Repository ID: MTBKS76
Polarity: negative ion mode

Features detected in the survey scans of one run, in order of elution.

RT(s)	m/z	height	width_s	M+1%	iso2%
1010	680.141	2.0e3	11	-	-
1012	343.104	2.1e3	62	-	-
1015	401.029	2.1e3	25	-	-
1015	287.044	1.9e3	20	-	-
1015	442.927	1.8e3	470	-	-
1015	407.046	1.8e3	20	-	-
1015	507.005	1.6e3	17	-	-
1015	443.150	1.3e3	12	-	-
1015	315.097	1.2e3	12	-	-
1015	527.235	1.2e3	15	-	-
1017	249.088	1.6e4	17	12	-
1017	203.083	1.6e4	17	12	-
1017	429.155	1.3e4	14	21	-
1017	423.053	8.6e3	17	20	60
1017	445.035	7.8e3	20	18	68
1017	552.194	7.1e3	17	28	-
1017	339.058	6.5e3	20	11	-
1017	333.041	6.1e3	23	13	-
1017	817.482	5.2e3	17	49	-
1017	611.264	4.0e3	12	32	-
1017	497.143	3.8e3	17	-	-
1017	440.930	3.8e3	489	-	-
1017	357.007	2.9e3	20	22	53
1017	633.246	2.9e3	14	45	-
1017	574.176	2.8e3	20	35	-
1017	491.126	2.8e3	14	-	-
1017	311.010	2.8e3	20	-	-
1017	649.126	2.6e3	17	34	76
1017	513.023	2.4e3	20	19	58
1017	627.144	2.4e3	14	-	-
1017	477.162	2.1e3	17	34	-
1017	469.095	2.0e3	17	-	-
1017	445.129	2.0e3	14	-	-
1017	356.008	1.7e3	17	-	-
1017	671.108	1.6e3	12	-	-
1017	283.015	1.6e3	17	-	-
1017	655.228	1.6e3	10	-	-
1017	559.114	1.4e3	14	-	-
1017	355.032	1.4e3	20	-	-
1017	261.041	1.4e3	15	-	-
1017	629.140	1.4e3	12	-	-
1017	349.013	1.3e3	17	-	-
1017	515.093	1.3e3	15	-	-
1017	378.998	1.3e3	17	-	-
1017	486.973	1.3e3	14	-	-
1017	532.969	1.2e3	15	-	-
1020	1033.416	4.9e3	17	43	-
1020	160.957	4.2e3	200	-	-
1020	299.071	2.5e3	17	-	-
1020	1303.777	1.9e3	17	83	37
1020	670.257	1.5e3	12	-	-
1020	547.219	1.2e3	12	-	-
1022	487.146	1.6e3	15	-	-
1022	426.135	1.2e3	480	-	-
1022	543.115	1.2e3	15	-	-
1022	834.365	1.2e3	137	-	-
1024	541.116	2.3e3	15	-	-
1024	343.128	2.3e3	15	-	-
1024	389.134	2.0e3	15	-	-
1024	529.184	1.5e3	13	-	-
1027	285.062	4.1e3	17	-	-
1030	323.135	1.2e4	17	12	-
1030	439.087	2.6e3	14	-	-
1030	391.123	1.8e3	14	-	-
1033	329.089	1.2e3	17	-	-
1039	456.031	2.0e3	488	-	-
1039	174.052	1.3e3	224	-	-
1039	1320.659	1.2e3	126	-	-
1039	384.080	1.2e3	431	-	-
1041	307.140	5.6e3	14	-	-
1041	255.051	2.4e3	21	-	-
1041	437.667	1.4e3	436	-	-
1041	572.851	1.3e3	410	69	-
1044	1148.702	2.6e3	854	-	-
1044	1145.624	1.2e3	28	-	-
1044	375.128	1.2e3	17	-	-
1047	395.193	9.8e3	17	19	-
1047	818.211	3.3e3	58	-	-
1047	349.187	2.2e3	17	-	-
1047	668.254	1.8e3	577	-	-
1047	463.181	1.7e3	20	-	-
1047	569.158	1.7e3	14	-	-
1047	885.195	1.5e3	61	-	-
1050	903.246	8.4e3	12	-	-
1050	949.251	5.4e3	9	41	-
1050	405.177	3.0e3	17	-	-
1053	241.108	2.2e3	17	-	-
1064	405.050	4.4e3	17	-	-
1067	556.089	6.9e3	14	25	-
1067	383.052	1.4e3	54	-	-
1067	578.072	1.4e3	14	-	-
1067	447.188	1.2e3	19	-	-
1069	425.167	5.7e3	19	18	-
1069	293.125	1.9e3	30	-	-
1069	417.094	1.7e3	428	-	-
1072	516.094	1.5e3	67	-	-
1072	162.547	1.5e3	66	-	-
1072	185.550	1.4e3	66	-	-
1075	393.081	1.4e4	72	17	-
1075	545.064	9.0e3	72	26	63
1075	461.069	2.9e3	69	13	-
1075	455.052	2.1e3	77	26	-
1075	409.055	1.4e3	69	-	-
1075	355.104	1.3e3	52	-	-
1078	567.046	3.5e3	60	28	65
1078	696.187	1.5e3	66	-	-
1078	387.015	1.4e3	60	20	48
1078	416.908	1.4e3	124	-	-
1080	817.208	8.4e3	64	-	-
1080	771.202	7.2e3	64	38	-
1080	674.205	5.9e3	72	-	-
1080	651.195	4.3e3	49	36	-
1080	433.136	4.0e3	16	19	-
1080	361.070	2.7e3	74	-	-
1083	351.130	4.1e3	68	-	-
1083	433.021	1.4e3	74	-	-
1088	675.208	2.0e3	60	-	-
1088	673.177	1.8e3	46	-	-
1088	1136.668	1.2e3	389	-	-
1091	585.345	4.6e3	405	41	-
1091	820.292	2.0e3	14	-	-
1094	343.104	1.7e4	16	16	-
1094	411.092	3.3e3	16	-	-
1094	563.074	2.2e3	16	-	-
1094	669.206	1.8e3	16	-	-
1094	291.135	1.7e3	14	-	-
1094	692.215	1.5e3	16	31	-
1097	447.152	2.9e3	49	-	-
1097	565.071	1.4e3	16	-	-
1099	589.242	1.2e3	14	-	-
1099	698.218	1.2e3	210	-	-
1102	309.146	3.0e3	13	-	-
1102	263.140	2.3e3	14	-	-
1102	483.111	1.6e3	11	-	-
1102	365.182	1.5e3	43	-	-
1105	425.167	2.5e3	19	-	-
1105	350.099	1.3e3	445	-	-
1110	489.163	3.3e3	14	-	-
1113	609.206	1.9e3	17	-	-
1113	1321.658	1.3e3	275	-	-
1113	409.209	1.2e3	19	-	-
1116	293.125	3.2e3	17	-	-
1119	1319.658	1.4e3	350	-	-
1121	341.088	4.1e3	16	-	-
1124	463.181	2.7e3	16	-	-
1124	569.158	2.3e3	16	-	-
1124	571.155	1.6e3	16	-	-
1124	703.284	1.5e3	13	42	-
1124	349.187	1.2e3	13	-	-
1127	592.052	1.9e3	434	33	-
1127	698.299	1.2e3	14	-	-
1129	455.098	1.7e3	13	-	-
1129	829.324	1.2e3	501	-	-
1129	661.386	1.2e3	13	-	-
1134	885.196	7.8e3	10	35	-
1134	991.174	3.4e3	10	-	-
1134	807.179	3.2e3	10	-	-
1134	839.189	2.3e3	10	-	-
1134	408.605	1.9e3	10	-	-
1134	385.602	1.5e3	10	-	-
1137	516.094	4.2e3	15	-	-
1137	887.250	3.3e3	10	-	-
1137	933.257	2.4e3	10	-	-
1139	355.104	5.5e3	17	-	-
1139	401.110	3.7e3	14	-	-
1142	174.956	1.3e3	57	-	-
1144	461.016	1.5e3	33	-	-
1146	1100.691	2.2e3	847	-	-
1150	399.094	6.7e3	72	-	-
1150	347.075	5.8e3	19	18	-
1150	415.125	3.3e3	19	-	-
1150	728.275	1.9e3	251	-	-
1150	478.019	1.8e3	19	-	-
1150	529.157	1.8e3	10	-	-
1150	764.173	1.7e3	19	-	-
1150	471.173	1.4e3	20	-	-
1150	692.216	1.2e3	21	-	-
1152	523.039	4.0e3	21	-	-
1152	483.084	3.6e3	21	-	-
1152	407.018	2.8e3	16	-	-
1152	423.062	1.7e3	17	-	-
1154	567.045	1.4e4	19	24	68
1154	455.052	1.1e4	19	16	-
1154	549.057	5.3e3	14	23	-
1154	383.052	5.2e3	21	-	-
1154	741.109	3.6e3	16	25	-
1154	439.086	3.3e3	17	-	-
1154	617.210	3.1e3	21	39	-
1154	435.019	2.9e3	19	-	-
1154	703.202	2.7e3	77	-	-
1154	485.081	2.7e3	21	-	-
1154	479.018	2.5e3	9	-	-
1154	501.009	2.5e3	21	-	-
1154	1000.321	2.4e3	11	-	-
1154	477.041	2.3e3	21	-	-
1154	608.984	2.1e3	14	-	-
1154	272.532	2.1e3	14	-	-
1154	717.144	1.9e3	16	-	-
1154	915.130	1.8e3	12	-	-
1154	1027.276	1.7e3	14	-	-
